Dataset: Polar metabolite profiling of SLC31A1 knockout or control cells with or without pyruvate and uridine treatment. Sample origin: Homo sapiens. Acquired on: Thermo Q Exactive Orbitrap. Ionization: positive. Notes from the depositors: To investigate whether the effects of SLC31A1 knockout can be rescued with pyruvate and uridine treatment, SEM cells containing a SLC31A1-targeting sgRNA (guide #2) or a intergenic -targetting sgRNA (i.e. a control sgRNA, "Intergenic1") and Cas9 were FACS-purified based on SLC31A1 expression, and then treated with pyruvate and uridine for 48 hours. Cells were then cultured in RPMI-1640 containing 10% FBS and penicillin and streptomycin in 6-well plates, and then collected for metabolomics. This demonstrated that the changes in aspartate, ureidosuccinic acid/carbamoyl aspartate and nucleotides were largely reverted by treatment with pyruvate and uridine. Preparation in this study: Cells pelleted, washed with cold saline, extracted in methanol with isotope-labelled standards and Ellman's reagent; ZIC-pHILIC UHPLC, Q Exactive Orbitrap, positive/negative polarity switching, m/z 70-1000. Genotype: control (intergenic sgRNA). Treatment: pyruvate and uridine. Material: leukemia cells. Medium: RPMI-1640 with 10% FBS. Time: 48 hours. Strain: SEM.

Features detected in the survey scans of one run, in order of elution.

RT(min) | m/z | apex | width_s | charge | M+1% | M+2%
5.71 | 560.043 | 5.8e4 | 28 | - | - | -
5.71 | 136.022 | 5.4e4 | 120 | - | - | -
5.71 | 314.134 | 4.9e4 | 52 | - | - | -
5.71 | 254.011 | 4.8e4 | 46 | - | - | -
5.71 | 127.050 | 3.9e4 | 16 | - | - | -
5.71 | 263.095 | 3.7e4 | 27 | - | - | -
5.74 | 253.082 | 1.8e5 | 28 | 1 | 27 | -
5.74 | 410.072 | 1.7e5 | 12 | - | - | -
5.74 | 197.092 | 1.5e5 | 25 | - | - | -
5.74 | 185.089 | 1.2e5 | 13 | - | - | -
5.74 | 120.060 | 8.8e4 | 37 | - | - | -
5.74 | 132.097 | 7.7e4 | 16 | - | - | -
5.74 | 679.003 | 5.9e4 | 44 | - | - | -
5.74 | 193.159 | 4.1e4 | 38 | - | - | -
5.74 | 457.302 | 4.0e4 | 24 | - | - | -
5.76 | 210.061 | 6.5e4 | 29 | - | - | -
5.76 | 185.083 | 5.3e4 | 35 | - | - | -
5.76 | 134.081 | 4.0e4 | 15 | - | - | -
5.76 | 207.124 | 3.6e4 | 25 | - | - | -
5.76 | 270.103 | 3.5e4 | 7 | - | - | -
5.76 | 80.049 | 3.3e4 | 16 | - | - | -
5.79 | 120.069 | 1.2e5 | 29 | - | - | -
5.79 | 275.069 | 9.0e4 | 18 | - | - | -
5.79 | 200.103 | 6.5e4 | 34 | - | - | -
5.79 | 138.122 | 6.0e4 | 19 | - | - | -
5.79 | 211.169 | 5.5e4 | 59 | - | - | -
5.79 | 118.052 | 5.1e4 | 7 | - | - | -
5.79 | 201.051 | 4.7e4 | 19 | - | - | -
5.79 | 272.124 | 4.1e4 | 16 | - | - | -
5.79 | 188.129 | 4.0e4 | 19 | - | - | -
5.79 | 367.003 | 3.6e4 | 10 | - | - | -
5.81 | 390.119 | 9.7e4 | 44 | - | - | -
5.81 | 101.060 | 4.2e4 | 72 | - | - | -
5.81 | 157.170 | 3.8e4 | 16 | - | - | -
5.81 | 315.174 | 3.8e4 | 12 | - | - | -
5.84 | 175.107 | 5.0e4 | 25 | - | - | -
5.84 | 149.060 | 3.6e4 | 9 | - | - | -
5.86 | 130.159 | 3.8e5 | 35 | 1 | 11 | -
5.86 | 225.087 | 3.0e5 | 21 | 1 | 12 | -
5.86 | 134.117 | 2.5e5 | 28 | - | - | -
5.86 | 160.060 | 1.4e5 | 53 | - | - | -
5.86 | 113.071 | 1.2e5 | 53 | - | - | -
5.86 | 338.088 | 5.8e4 | 47 | - | - | -
5.86 | 154.044 | 4.9e4 | 32 | - | - | -
5.86 | 498.026 | 4.8e4 | 49 | - | - | -
5.86 | 198.076 | 4.1e4 | 21 | - | - | -
5.89 | 261.108 | 4.9e4 | 34 | - | - | -
5.89 | 371.314 | 4.9e4 | 22 | - | - | -
5.89 | 131.034 | 4.3e4 | 15 | - | - | -
5.91 | 912.003 | 7.3e4 | 35 | - | - | -
5.91 | 135.055 | 4.3e4 | 21 | - | - | -
5.91 | 181.097 | 4.0e4 | 25 | - | - | -
5.94 | 120.062 | 1.3e5 | 29 | - | - | -
5.94 | 121.062 | 8.6e4 | 28 | - | - | -
5.94 | 113.023 | 8.6e4 | 21 | - | - | -
5.94 | 318.117 | 7.6e4 | 53 | - | - | -
5.94 | 120.100 | 7.4e4 | 25 | - | - | -
5.94 | 193.133 | 6.5e4 | 59 | - | - | -
5.94 | 175.090 | 4.8e4 | 127 | - | - | -
5.94 | 319.080 | 4.2e4 | 22 | - | - | -
5.94 | 163.075 | 3.8e4 | 35 | - | - | -
5.96 | 120.070 | 1.6e5 | 29 | - | - | -
5.96 | 159.092 | 6.0e4 | 24 | - | - | -
5.96 | 235.081 | 5.9e4 | 25 | - | - | -
5.96 | 186.089 | 5.6e4 | 55 | - | - | -
5.96 | 229.099 | 5.6e4 | 29 | - | - | -
5.98 | 103.052 | 9.4e4 | 37 | - | - | -
5.98 | 358.367 | 7.5e4 | 53 | - | - | -
5.98 | 290.268 | 5.4e4 | 84 | - | - | -
5.98 | 103.955 | 3.1e4 | 12 | - | - | -
5.98 | 276.107 | 3.0e4 | 10 | - | - | -
6.01 | 120.061 | 1.4e5 | 31 | - | - | -
6.01 | 272.135 | 1.1e5 | 18 | - | - | -
6.01 | 194.084 | 8.3e4 | 40 | - | - | -
6.01 | 185.165 | 7.1e4 | 40 | - | - | -
6.01 | 118.065 | 5.7e4 | 29 | - | - | -
6.01 | 243.097 | 4.6e4 | 13 | - | - | -
6.01 | 198.043 | 4.5e4 | 32 | - | - | -
6.01 | 247.109 | 4.5e4 | 28 | - | - | -
6.01 | 317.085 | 4.0e4 | 13 | - | - | -
6.01 | 302.067 | 4.0e4 | 31 | - | - | -
6.03 | 294.081 | 3.2e5 | 9 | - | - | -
6.03 | 247.092 | 3.0e5 | 9 | - | - | -
6.03 | 276.071 | 2.7e5 | 32 | - | - | -
6.03 | 161.092 | 2.7e5 | 10 | - | - | -
6.03 | 286.139 | 2.6e5 | 7 | - | - | -
6.03 | 120.080 | 1.7e5 | 27 | - | - | -
6.03 | 292.113 | 1.6e5 | 7 | - | - | -
6.03 | 277.102 | 1.5e5 | 9 | - | - | -
6.03 | 222.116 | 1.2e5 | 10 | - | - | -
6.03 | 146.060 | 9.4e4 | 27 | - | - | -
6.03 | 240.050 | 9.3e4 | 16 | - | - | -
6.03 | 337.104 | 9.0e4 | 27 | - | - | -
6.03 | 274.103 | 8.8e4 | 7 | - | - | -
6.03 | 319.093 | 8.1e4 | 58 | - | - | -
6.03 | 120.030 | 8.1e4 | 34 | - | - | -
6.03 | 115.050 | 7.9e4 | 38 | - | - | -
6.03 | 197.056 | 5.8e4 | 44 | - | - | -
6.03 | 144.081 | 5.8e4 | 21 | - | - | -
6.03 | 90.547 | 5.2e4 | 22 | - | - | -
6.03 | 305.133 | 5.1e4 | 31 | - | - | -
6.03 | 136.039 | 4.8e4 | 40 | - | - | -
6.03 | 352.320 | 4.7e4 | 19 | - | - | -
6.03 | 80.049 | 4.4e4 | 9 | - | - | -
6.03 | 170.045 | 4.1e4 | 18 | - | - | -
6.03 | 132.081 | 4.0e4 | 18 | - | - | -
6.03 | 148.097 | 3.9e4 | 13 | - | - | -
6.03 | 198.185 | 3.8e4 | 22 | - | - | -
6.03 | 207.124 | 3.5e4 | 13 | - | - | -
6.06 | 102.058 | 1.7e5 | 27 | - | - | -
6.06 | 122.070 | 1.4e5 | 46 | - | - | -
6.06 | 137.045 | 1.3e5 | 24 | - | - | -
6.06 | 270.119 | 1.2e5 | 21 | - | - | -
6.06 | 157.071 | 6.8e4 | 25 | - | - | -
6.06 | 204.100 | 5.4e4 | 37 | - | - | -
6.06 | 311.179 | 5.1e4 | 87 | - | - | -
6.06 | 227.212 | 4.0e4 | 86 | - | - | -
6.06 | 166.050 | 3.8e4 | 18 | - | - | -
6.08 | 155.069 | 3.6e5 | 27 | - | - | -
6.08 | 109.063 | 2.8e5 | 27 | - | - | -
6.08 | 74.060 | 2.2e5 | 43 | - | - | -
6.08 | 104.053 | 1.6e5 | 24 | - | - | -
6.08 | 155.075 | 6.3e4 | 24 | - | - | -
6.08 | 198.149 | 4.8e4 | 100 | - | - | -
6.08 | 290.086 | 4.6e4 | 15 | - | - | -
6.08 | 180.032 | 4.3e4 | 32 | - | - | -
6.08 | 174.112 | 3.4e4 | 30 | - | - | -
6.11 | 140.044 | 1.2e5 | 24 | - | - | -
6.11 | 250.109 | 1.1e5 | 18 | - | - | -
6.11 | 205.107 | 6.1e4 | 32 | - | - | -
6.11 | 151.057 | 5.5e4 | 9 | - | - | -
6.11 | 273.108 | 4.7e4 | 55 | - | - | -
6.11 | 577.004 | 4.4e4 | 19 | - | - | -
6.11 | 179.064 | 4.2e4 | 15 | - | - | -
6.11 | 167.078 | 3.1e4 | 10 | - | - | -
6.13 | 102.083 | 8.8e4 | 16 | - | - | -
6.13 | 268.104 | 8.4e4 | 36 | - | - | -
6.13 | 477.949 | 7.5e4 | 18 | - | - | -
6.13 | 185.044 | 3.3e4 | 21 | - | - | -
6.13 | 846.895 | 3.2e4 | 12 | - | - | -
6.13 | 169.973 | 3.1e4 | 16 | - | - | -
6.16 | 247.092 | 3.3e5 | 7 | - | - | -
6.16 | 89.997 | 7.1e4 | 28 | - | - | -
6.16 | 813.970 | 5.1e4 | 13 | - | - | -
6.16 | 518.033 | 4.5e4 | 32 | - | - | -
6.16 | 544.033 | 3.6e4 | 21 | - | - | -
6.16 | 187.079 | 3.4e4 | 13 | - | - | -
6.16 | 454.054 | 3.3e4 | 16 | - | - | -
6.18 | 142.159 | 1.0e5 | 27 | - | - | -
6.18 | 102.028 | 8.8e4 | 13 | - | - | -
6.18 | 841.939 | 4.0e4 | 9 | - | - | -
6.18 | 681.476 | 3.1e4 | 10 | - | - | -
6.21 | 450.932 | 2.7e5 | 30 | 1 | 19 | 15
6.21 | 215.074 | 7.3e4 | 37 | - | - | -
6.21 | 198.055 | 4.7e4 | 34 | - | - | -
6.21 | 157.097 | 4.5e4 | 43 | - | - | -
6.23 | 576.002 | 1.2e5 | 47 | - | - | -
6.23 | 152.016 | 5.6e4 | 104 | - | - | -
6.23 | 198.043 | 5.4e4 | 21 | - | - | -
6.23 | 236.113 | 4.8e4 | 28 | - | - | -
6.23 | 679.003 | 3.3e4 | 15 | - | - | -
6.23 | 438.377 | 3.2e4 | 13 | - | - | -
6.25 | 233.084 | 1.2e5 | 34 | - | - | -
6.25 | 244.092 | 8.6e4 | 15 | - | - | -
6.25 | 466.906 | 7.6e4 | 30 | - | - | -
6.25 | 112.050 | 5.7e4 | 25 | - | - | -
6.25 | 178.050 | 5.2e4 | 43 | - | - | -
6.25 | 123.080 | 3.0e4 | 12 | - | - | -
6.28 | 335.015 | 3.7e4 | 21 | - | - | -
6.28 | 246.069 | 3.2e4 | 21 | - | - | -
6.28 | 251.046 | 3.1e4 | 10 | - | - | -
6.28 | 157.170 | 3.0e4 | 7 | - | - | -
6.30 | 160.097 | 4.5e4 | 62 | - | - | -
6.30 | 200.165 | 3.7e4 | 25 | - | - | -
6.30 | 199.071 | 3.1e4 | 13 | - | - | -
6.33 | 286.139 | 2.2e5 | 6 | - | - | -
6.33 | 182.067 | 1.9e5 | 18 | - | - | -
6.33 | 144.138 | 7.7e4 | 93 | - | - | -
6.33 | 345.086 | 6.0e4 | 56 | - | - | -
6.33 | 90.547 | 5.0e4 | 13 | - | - | -
6.33 | 435.937 | 4.7e4 | 49 | - | - | -
6.33 | 150.027 | 3.4e4 | 43 | - | - | -
6.33 | 179.126 | 3.2e4 | 22 | - | - | -
6.33 | 288.107 | 3.2e4 | 15 | - | - | -
6.33 | 158.045 | 3.2e4 | 12 | - | - | -
6.35 | 364.988 | 1.6e5 | 27 | - | - | -
6.35 | 162.112 | 1.0e5 | 22 | - | - | -
6.35 | 302.243 | 2.8e4 | 13 | - | - | -
6.38 | 100.112 | 3.7e5 | 77 | - | - | -
6.38 | 351.009 | 2.8e5 | 36 | 1 | 19 | -
6.38 | 146.045 | 1.0e5 | 22 | - | - | -
6.38 | 147.076 | 5.4e4 | 93 | - | - | -
6.38 | 373.279 | 4.6e4 | 13 | - | - | -
6.40 | 152.057 | 1.3e5 | 19 | - | - | -
6.40 | 101.060 | 4.4e4 | 39 | - | - | -
6.40 | 350.001 | 3.9e4 | 15 | - | - | -
6.40 | 201.051 | 3.7e4 | 21 | - | - | -
6.40 | 358.367 | 3.0e4 | 37 | - | - | -
6.43 | 178.123 | 2.4e5 | 37 | - | - | -
6.43 | 180.050 | 3.1e4 | 6 | - | - | -
6.43 | 870.939 | 3.0e4 | 15 | - | - | -
6.45 | 168.011 | 2.0e5 | 62 | - | - | -
6.45 | 188.128 | 1.5e5 | 24 | - | - | -
6.45 | 398.975 | 4.6e4 | 16 | - | - | -
6.45 | 282.119 | 4.2e4 | 15 | - | - | -
6.45 | 413.976 | 3.3e4 | 16 | - | - | -
6.48 | 247.128 | 9.1e4 | 19 | - | - | -
6.48 | 166.107 | 8.9e4 | 19 | - | - | -
6.48 | 236.149 | 4.5e4 | 16 | - | - | -
6.50 | 90.091 | 2.5e5 | 13 | - | - | -
6.50 | 367.003 | 3.8e4 | 19 | - | - | -
6.53 | 380.089 | 1.8e5 | 31 | 1 | 21 | -
6.53 | 173.165 | 6.2e4 | 15 | - | - | -
6.53 | 212.149 | 2.8e4 | 18 | - | - | -
6.55 | 90.547 | 4.9e4 | 15 | - | - | -
6.55 | 286.104 | 3.5e4 | 16 | - | - | -
6.55 | 461.971 | 2.9e4 | 18 | - | - | -
6.55 | 194.092 | 2.8e4 | 9 | - | - | -
6.58 | 816.926 | 2.9e5 | 105 | - | - | -
6.58 | 161.165 | 2.2e5 | 24 | - | - | -
6.58 | 120.072 | 9.7e4 | 18 | - | - | -
6.58 | 561.071 | 5.4e4 | 43 | - | - | -
6.58 | 175.110 | 3.7e4 | 19 | - | - | -
6.58 | 475.951 | 3.0e4 | 16 | - | - | -
6.58 | 140.034 | 2.7e4 | 12 | - | - | -
6.60 | 460.976 | 3.9e4 | 36 | - | - | -
6.60 | 679.971 | 2.8e4 | 9 | - | - | -
6.63 | 167.101 | 3.7e4 | 16 | - | - | -
6.65 | 148.097 | 1.2e5 | 21 | - | - | -
6.65 | 120.061 | 1.2e5 | 13 | - | - | -
6.65 | 501.001 | 9.0e4 | 61 | 1 | 46 | -
6.65 | 557.991 | 8.4e4 | 12 | - | - | -
6.65 | 115.123 | 5.6e4 | 28 | - | - | -
6.65 | 90.547 | 5.2e4 | 13 | - | - | -
6.65 | 203.122 | 4.4e4 | 30 | - | - | -
6.65 | 178.107 | 3.3e4 | 13 | - | - | -
6.68 | 146.062 | 1.3e5 | 16 | - | - | -
6.68 | 601.999 | 8.3e4 | 19 | - | - | -
6.68 | 204.142 | 6.4e4 | 16 | - | - | -
6.68 | 128.051 | 6.2e4 | 16 | - | - | -
6.68 | 436.930 | 4.3e4 | 33 | - | - | -
6.68 | 516.979 | 4.1e4 | 31 | - | - | -
6.68 | 384.084 | 3.8e4 | 45 | - | - | -
6.70 | 120.061 | 1.7e5 | 12 | - | - | -
6.70 | 182.045 | 6.5e4 | 22 | - | - | -
6.70 | 145.065 | 4.4e4 | 13 | - | - | -
6.70 | 286.248 | 3.7e4 | 22 | - | - | -
6.70 | 168.158 | 3.6e4 | 25 | - | - | -
6.70 | 209.077 | 3.1e4 | 34 | - | - | -
6.70 | 524.023 | 3.1e4 | 15 | - | - | -
6.73 | 85.028 | 1.3e5 | 28 | - | - | -
6.73 | 130.086 | 1.3e5 | 36 | - | - | -
6.73 | 817.928 | 8.9e4 | 74 | 1 | 38 | -
6.73 | 180.032 | 3.1e4 | 13 | - | - | -
6.75 | 129.102 | 3.5e5 | 81 | - | - | -
6.75 | 103.039 | 3.3e5 | 28 | - | - | -
6.75 | 263.069 | 1.6e5 | 12 | - | - | -
6.75 | 157.133 | 1.0e5 | 21 | - | - | -
6.75 | 165.087 | 6.8e4 | 12 | - | - | -
6.75 | 140.002 | 4.2e4 | 22 | - | - | -
6.75 | 462.361 | 3.8e4 | 13 | - | - | -
6.75 | 933.975 | 3.7e4 | 6 | - | - | -
6.77 | 247.109 | 3.7e5 | 12 | 1 | 12 | -
6.77 | 246.113 | 1.1e5 | 9 | - | - | -
6.77 | 224.039 | 1.0e5 | 19 | - | - | -
6.77 | 912.004 | 7.8e4 | 16 | 1 | 44 | -
6.77 | 440.941 | 7.0e4 | 10 | - | - | -
6.77 | 224.088 | 6.1e4 | 24 | - | - | -
6.77 | 285.051 | 5.5e4 | 6 | - | - | -
6.77 | 397.143 | 5.5e4 | 25 | - | - | -
6.77 | 455.031 | 4.3e4 | 22 | - | - | -
6.77 | 393.289 | 3.9e4 | 67 | - | - | -
6.77 | 518.032 | 3.7e4 | 10 | - | - | -
6.77 | 237.169 | 3.1e4 | 43 | - | - | -
6.77 | 229.099 | 3.0e4 | 6 | - | - | -
6.80 | 434.933 | 2.8e5 | 49 | - | - | -
6.80 | 206.077 | 2.7e5 | 31 | - | - | -
6.80 | 836.905 | 2.6e5 | 18 | 1 | 36 | 23
6.80 | 459.974 | 1.5e5 | 45 | - | - | -
6.80 | 513.085 | 1.3e5 | 21 | 1 | 23 | -
6.80 | 120.030 | 1.1e5 | 21 | - | - | -
6.80 | 121.062 | 1.0e5 | 24 | - | - | -
6.80 | 222.055 | 9.8e4 | 30 | - | - | -
6.80 | 852.879 | 9.4e4 | 16 | - | - | -
6.80 | 349.140 | 9.1e4 | 10 | - | - | -
6.80 | 124.024 | 7.3e4 | 18 | - | - | -
6.82 | 120.061 | 1.9e5 | 18 | - | - | -
6.82 | 181.028 | 1.8e5 | 31 | - | - | -
6.82 | 183.061 | 1.3e5 | 30 | - | - | -
6.82 | 167.048 | 8.2e4 | 36 | - | - | -
6.82 | 294.117 | 7.1e4 | 7 | - | - | -
6.82 | 177.088 | 5.0e4 | 7 | - | - | -
6.85 | 195.076 | 2.6e5 | 18 | - | - | -
6.85 | 436.141 | 2.4e5 | 13 | - | - | -
6.85 | 120.069 | 2.0e5 | 25 | - | - | -
6.85 | 120.071 | 8.7e4 | 18 | - | - | -
6.85 | 479.186 | 6.4e4 | 7 | - | - | -
6.85 | 441.160 | 6.1e4 | 12 | - | - | -
6.85 | 256.081 | 5.5e4 | 9 | - | - | -
6.87 | 191.102 | 3.4e5 | 19 | - | - | -
6.87 | 88.112 | 3.2e5 | 15 | - | - | -
6.87 | 190.107 | 3.0e5 | 51 | - | - | -
6.87 | 248.093 | 2.5e5 | 10 | - | - | -
6.87 | 359.107 | 2.2e5 | 18 | - | - | -
6.87 | 377.117 | 2.1e5 | 16 | - | - | -
6.87 | 454.054 | 1.9e5 | 9 | - | - | -
6.87 | 305.097 | 1.9e5 | 15 | - | - | -
6.87 | 188.092 | 1.7e5 | 18 | - | - | -
6.87 | 199.071 | 1.7e5 | 18 | - | - | -
6.87 | 277.055 | 1.3e5 | 15 | - | - | -
6.87 | 310.112 | 1.1e5 | 10 | - | - | -
6.87 | 258.108 | 1.1e5 | 9 | - | - | -
6.87 | 452.074 | 1.1e5 | 21 | - | - | -
6.87 | 366.073 | 1.0e5 | 15 | - | - | -
6.87 | 412.143 | 9.9e4 | 39 | - | - | -
6.87 | 441.060 | 9.8e4 | 12 | - | - | -
6.87 | 317.096 | 9.6e4 | 16 | - | - | -
6.87 | 214.032 | 9.4e4 | 15 | - | - | -
6.87 | 129.066 | 8.8e4 | 19 | - | - | -
6.87 | 164.092 | 8.5e4 | 18 | - | - | -
6.87 | 306.117 | 7.8e4 | 9 | - | - | -
6.87 | 308.096 | 7.7e4 | 13 | - | - | -
6.87 | 328.076 | 7.6e4 | 15 | - | - | -
6.87 | 299.075 | 7.1e4 | 16 | - | - | -
6.87 | 227.102 | 6.8e4 | 13 | - | - | -
6.87 | 240.086 | 6.7e4 | 15 | - | - | -
6.87 | 216.098 | 6.7e4 | 12 | - | - | -
6.87 | 653.101 | 6.3e4 | 9 | - | - | -
6.87 | 158.081 | 6.3e4 | 55 | - | - | -
6.87 | 504.070 | 6.3e4 | 6 | - | - | -
6.87 | 228.098 | 6.0e4 | 12 | - | - | -
6.87 | 168.069 | 5.9e4 | 57 | - | - | -
6.87 | 413.082 | 5.8e4 | 16 | - | - | -
6.87 | 204.044 | 5.7e4 | 13 | - | - | -
6.87 | 413.139 | 5.5e4 | 16 | - | - | -
6.87 | 255.097 | 5.2e4 | 9 | - | - | -
6.87 | 151.086 | 4.9e4 | 16 | - | - | -
6.90 | 282.083 | 3.5e5 | 15 | - | - | -
6.90 | 259.092 | 2.2e5 | 19 | - | - | -
6.90 | 386.117 | 2.0e5 | 15 | - | - | -
6.90 | 433.107 | 1.9e5 | 21 | - | - | -
6.90 | 182.048 | 1.8e5 | 13 | - | - | -
6.90 | 258.072 | 1.8e5 | 15 | - | - | -
6.90 | 317.085 | 1.7e5 | 16 | - | - | -
6.90 | 361.123 | 1.7e5 | 21 | - | - | -
6.90 | 187.108 | 1.6e5 | 13 | - | - | -
6.90 | 431.091 | 1.4e5 | 15 | - | - | -
6.90 | 385.086 | 1.4e5 | 15 | - | - | -
6.90 | 123.097 | 1.3e5 | 13 | - | - | -
6.90 | 371.052 | 1.2e5 | 12 | - | - | -
6.90 | 341.096 | 1.2e5 | 15 | - | - | -
6.90 | 315.070 | 1.2e5 | 18 | - | - | -
6.90 | 271.092 | 1.0e5 | 16 | - | - | -
6.90 | 227.066 | 1.0e5 | 21 | - | - | -
6.90 | 424.143 | 9.9e4 | 10 | - | - | -
6.90 | 340.112 | 9.7e4 | 18 | - | - | -
6.90 | 559.995 | 9.6e4 | 16 | - | - | -
6.90 | 347.107 | 9.4e4 | 18 | - | - | -
6.90 | 304.102 | 9.2e4 | 25 | - | - | -
6.90 | 229.118 | 9.0e4 | 16 | - | - | -
6.90 | 241.045 | 8.9e4 | 12 | - | - | -
6.90 | 326.107 | 8.4e4 | 19 | - | - | -
6.90 | 158.045 | 8.4e4 | 21 | - | - | -
6.90 | 480.114 | 8.0e4 | 36 | - | - | -
6.90 | 367.003 | 8.0e4 | 15 | - | - | -
6.90 | 444.378 | 7.2e4 | 54 | - | - | -
6.90 | 274.091 | 6.8e4 | 15 | - | - | -
6.90 | 241.081 | 6.7e4 | 16 | - | - | -
6.90 | 181.061 | 6.6e4 | 10 | - | - | -
6.90 | 409.084 | 6.4e4 | 19 | - | - | -
6.90 | 332.097 | 5.8e4 | 18 | - | - | -
6.90 | 396.112 | 5.7e4 | 10 | - | - | -
6.90 | 353.097 | 5.4e4 | 18 | - | - | -
6.90 | 405.112 | 5.2e4 | 9 | - | - | -
6.90 | 312.119 | 5.0e4 | 13 | - | - | -
6.90 | 487.107 | 4.9e4 | 15 | - | - | -
6.90 | 331.063 | 4.8e4 | 10 | - | - | -
6.92 | 72.081 | 3.5e5 | 13 | - | - | -
6.92 | 192.050 | 3.4e5 | 19 | - | - | -
6.92 | 183.076 | 2.9e5 | 22 | - | - | -
6.92 | 320.077 | 2.8e5 | 10 | - | - | -
6.92 | 229.082 | 2.6e5 | 42 | - | - | -
6.92 | 306.081 | 2.4e5 | 16 | - | - | -
6.92 | 274.080 | 2.3e5 | 13 | - | - | -
6.92 | 463.088 | 2.3e5 | 21 | - | - | -
6.92 | 538.004 | 2.1e5 | 21 | 1 | 30 | -
6.92 | 401.069 | 2.0e5 | 19 | - | - | -
6.92 | 325.063 | 1.9e5 | 18 | - | - | -
6.92 | 272.076 | 1.6e5 | 24 | - | - | -
6.92 | 116.065 | 1.6e5 | 9 | - | - | -
6.92 | 331.112 | 1.5e5 | 54 | - | - | -
6.92 | 289.102 | 1.3e5 | 13 | - | - | -
6.92 | 272.087 | 1.3e5 | 18 | - | - | -
6.92 | 165.066 | 1.2e5 | 21 | - | - | -
6.92 | 461.357 | 1.1e5 | 88 | - | - | -
6.92 | 126.055 | 1.1e5 | 71 | - | - | -
6.92 | 313.102 | 1.1e5 | 16 | - | - | -
6.92 | 297.107 | 1.0e5 | 28 | - | - | -
6.92 | 172.024 | 1.0e5 | 18 | - | - | -
6.92 | 205.082 | 9.2e4 | 16 | - | - | -
